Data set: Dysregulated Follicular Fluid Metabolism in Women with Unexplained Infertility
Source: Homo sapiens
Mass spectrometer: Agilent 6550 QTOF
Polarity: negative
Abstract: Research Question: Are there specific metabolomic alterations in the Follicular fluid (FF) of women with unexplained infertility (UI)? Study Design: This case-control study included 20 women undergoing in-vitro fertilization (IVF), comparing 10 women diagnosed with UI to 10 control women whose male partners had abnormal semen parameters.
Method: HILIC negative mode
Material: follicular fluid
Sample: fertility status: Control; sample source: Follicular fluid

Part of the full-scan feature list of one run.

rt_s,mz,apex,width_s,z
169,180.861,7.6e2,94,-
169,128.891,6.2e2,16,-
169,447.057,4.5e2,10,-
169,130.886,4.4e2,12,-
170,170.889,1.1e3,8,-
170,187.871,8.5e2,9,-
170,190.891,7.3e2,13,-
170,212.885,6.5e2,16,-
170,188.893,6.4e2,30,-
170,230.955,6.1e2,14,-
170,261.845,5.0e2,18,-
170,260.814,3.0e2,10,-
170,426.086,2.9e2,5,-
171,102.955,1.1e3,29,-
171,187.873,1.0e3,126,-
171,180.899,7.3e2,12,-
171,176.910,6.6e2,15,-
171,170.945,5.6e2,20,-
171,192.887,4.8e2,6,-
172,168.947,6.5e2,20,-
172,267.845,6.2e2,40,-
172,274.836,5.5e2,16,-
172,336.892,5.3e2,6,-
172,318.847,4.7e2,6,-
173,220.810,6.1e2,23,-
173,202.802,4.4e2,12,-
173,254.817,3.7e2,23,-
173,227.899,3.6e2,12,-
173,302.783,2.6e2,12,-
174,118.030,9.8e2,133,-
174,198.890,8.7e2,23,-
174,206.870,7.8e2,77,-
174,241.893,6.3e2,9,-
174,281.853,5.9e2,35,-
174,208.866,5.4e2,9,-
174,180.921,5.0e2,15,-
174,245.869,5.0e2,13,-
174,335.069,4.6e2,28,-
174,172.998,4.5e2,42,-
174,156.954,4.3e2,8,-
